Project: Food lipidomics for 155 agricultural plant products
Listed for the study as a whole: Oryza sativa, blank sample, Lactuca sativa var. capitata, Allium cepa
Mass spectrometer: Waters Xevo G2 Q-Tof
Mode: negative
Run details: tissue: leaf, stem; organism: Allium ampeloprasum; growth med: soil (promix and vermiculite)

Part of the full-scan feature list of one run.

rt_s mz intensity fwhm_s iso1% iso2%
284 1013.540 2.3e2 5 - -
285 886.560 6.0e2 2 - -
285 998.524 2.2e2 6 - -
285 842.590 2.0e2 7 - -
286 144.880 3.5e2 9 - -
286 102.934 2.2e2 2 - -
286 322.718 2.1e2 5 - -
286 743.536 2.0e2 3 - -
287 856.523 3.1e2 5 - -
287 879.549 2.8e2 4 - -
287 994.491 2.5e2 6 68 -
287 958.525 2.0e2 6 - -
288 817.553 6.2e2 4 - -
288 844.593 5.6e2 6 - -
288 904.652 4.0e2 4 - -
288 142.884 2.3e2 4 - -
289 819.551 3.8e2 5 - -
289 669.449 4.8e2 5 - -
289 995.503 3.6e2 4 - -
290 1010.544 6.6e2 4 - -
290 903.659 4.9e2 4 - -
290 696.472 3.9e2 4 - -
290 822.562 2.8e2 4 - -
290 888.658 2.3e2 3 - -
291 854.617 4.1e2 2 - -
291 841.575 2.5e2 3 - -
291 999.536 7.6e2 6 - -
291 817.566 4.1e2 2 - -
291 134.034 2.4e2 5 - -
291 697.476 2.1e2 3 - -
291 1015.530 4.9e2 1 - -
291 846.580 4.2e2 3 - -
292 671.466 7.1e2 8 27 -
292 513.425 6.7e2 1 - -
292 367.355 4.8e2 2 - -
292 928.651 4.8e2 3 - -
292 693.459 3.6e2 3 - -
292 776.614 6.4e2 4 - -
292 847.580 3.1e2 1 - -
292 127.049 6.6e2 2 - -
292 822.575 3.3e2 1 - -
292 101.933 2.9e2 5 - -
293 1213.783 7.0e2 3 - -
293 777.627 4.9e2 2 - -
293 820.549 3.7e2 3 - -
293 714.505 3.3e2 6 - -
293 221.842 2.9e2 1 - -
293 670.456 3.4e2 3 - -
293 898.578 3.2e2 2 - -
293 820.577 3.1e2 3 - -
293 744.559 6.7e2 4 - -
293 976.532 4.0e2 3 - -
293 451.358 3.6e2 4 - -
293 874.591 2.4e2 3 - -
293 1166.775 7.0e2 4 - -
293 322.715 4.2e2 2 - -
293 1003.487 3.0e2 2 - -
293 162.840 2.3e2 3 - -
294 925.484 5.0e2 3 - -
294 824.544 3.2e2 2 - -
294 988.499 5.5e2 3 - -
294 844.621 4.9e2 3 - -
294 974.530 3.0e2 3 - -
294 1049.504 7.6e2 5 - -
294 199.808 4.2e2 2 - -
294 1111.492 3.4e2 3 - -
294 745.557 2.8e2 2 - -
295 219.843 7.0e2 1 - -
295 1202.752 4.3e2 3 - -
295 1167.781 3.1e2 6 - -
295 975.541 3.0e2 4 - -
295 1204.762 2.9e2 3 - -
295 973.546 2.8e2 8 - -
295 861.638 2.3e2 3 - -
295 969.516 7.1e2 4 - -
295 507.441 5.0e2 5 - -
295 829.584 2.7e2 4 - -
296 1051.484 6.8e2 2 - -
296 463.457 2.6e2 3 - -
296 950.535 2.3e2 4 - -
296 797.626 4.2e2 2 - -
296 989.510 3.9e2 2 - -
296 320.717 3.3e2 4 - -
296 142.882 2.9e2 6 - -
296 691.449 2.0e2 4 - -
296 1015.527 2.0e2 4 - -
296 913.680 3.5e2 4 - -
296 221.844 3.3e2 4 - -
296 1000.525 2.9e2 7 - -
296 805.584 2.2e2 3 - -
296 982.557 2.1e2 6 - -
297 843.637 6.1e2 2 - -
297 956.629 2.9e2 4 - -
297 714.506 2.5e2 4 - -
297 101.936 2.1e2 6 - -
297 824.561 2.8e2 5 - -
298 840.568 6.6e2 6 - -
299 695.467 5.8e2 14 - -
299 580.469 5.6e2 3 - -
299 847.585 3.7e2 6 - -
299 322.709 2.7e2 5 - -
299 1011.536 2.5e2 4 - -
299 1013.521 2.4e2 6 - -
299 579.460 3.1e2 5 - -
300 829.575 2.3e2 5 - -
300 841.587 4.0e2 4 - -
300 604.486 3.5e2 5 - -
300 694.452 2.8e2 7 - -
300 579.479 2.3e2 4 - -
301 829.655 4.5e2 2 - -
301 605.492 3.0e2 3 - -
301 814.550 2.8e2 5 - -
301 144.880 6.0e2 4 - -
301 988.640 4.8e2 4 - -
301 800.540 3.5e2 8 - -
301 822.573 3.4e2 3 - -
301 142.885 3.0e2 3 - -
301 1006.488 5.4e2 3 - -
301 901.667 4.3e2 2 - -
301 986.509 3.6e2 3 - -
301 815.563 3.2e2 2 - -
301 616.505 2.5e2 2 - -
301 974.702 2.2e2 3 - -
302 875.665 6.8e2 3 - -
302 1021.493 4.7e2 1 - -
302 219.848 4.6e2 6 - -
302 691.425 2.2e2 2 - -
302 945.512 6.9e2 1 - -
302 866.641 5.8e2 4 - -
302 928.626 2.2e2 2 - -
302 840.583 7.4e2 3 - -
302 926.626 6.3e2 2 - -
302 866.629 5.8e2 3 - -
302 800.551 3.5e2 3 - -
302 1112.501 3.2e2 1 - -
302 831.597 4.7e2 2 - -
302 981.532 4.7e2 3 - -
302 200.857 2.0e2 3 - -
303 995.537 3.1e2 3 - -
303 570.512 3.0e2 4 - -
303 868.542 2.3e2 2 - -
303 1085.525 2.2e2 3 - -
303 503.413 5.6e2 2 - -
303 134.036 2.7e2 2 - -
303 988.501 2.5e2 3 - -
303 1008.506 2.0e2 1 - -
303 772.580 6.9e2 4 - -
303 322.715 3.4e2 5 - -
303 805.574 2.8e2 2 - -
303 856.611 5.3e2 2 - -
303 627.474 5.3e2 2 - -
303 1067.506 5.1e2 3 - -
303 693.458 3.6e2 2 - -
303 900.691 2.9e2 4 - -
304 960.500 5.8e2 4 59 -
304 803.561 5.4e2 4 - -
304 943.497 4.2e2 5 - -
304 833.624 3.6e2 3 - -
304 845.601 3.0e2 3 - -
304 828.583 6.4e2 4 - -
304 875.651 5.0e2 2 - -
304 957.501 3.2e2 2 - -
304 824.551 3.1e2 4 - -
304 1013.541 2.9e2 2 - -
304 859.615 2.0e2 2 - -
304 1021.493 6.8e2 3 69 -
304 761.630 6.2e2 2 - -
304 983.538 5.5e2 2 - -
304 1005.487 3.3e2 2 - -
304 1000.517 4.0e2 2 - -
304 819.542 3.4e2 1 - -
304 811.623 2.8e2 2 - -
304 1049.489 2.6e2 3 - -
304 754.340 2.1e2 2 - -
305 986.527 6.7e2 4 - -
305 1069.512 3.8e2 2 - -
305 159.978 2.3e2 3 - -
305 124.049 2.3e2 2 - -
305 840.575 7.0e2 5 - -
305 959.495 6.4e2 3 - -
305 944.487 2.7e2 2 - -
305 973.526 4.3e2 4 - -
305 1011.566 3.4e2 2 - -
305 1217.507 4.4e2 1 - -
305 988.501 4.3e2 2 - -
305 940.554 3.0e2 3 - -
305 1070.519 2.7e2 1 - -
305 542.484 2.5e2 2 - -
305 288.756 2.5e2 3 - -
306 671.468 6.9e2 5 - -
306 144.881 6.0e2 1 - -
306 982.524 5.1e2 5 - -
306 824.560 3.0e2 2 - -
306 797.591 2.8e2 2 - -
306 801.547 2.2e2 2 - -
306 860.641 6.5e2 2 - -
306 983.521 6.3e2 5 - -
306 961.497 4.8e2 4 - -
306 975.537 4.5e2 2 - -
306 1009.527 3.5e2 2 - -
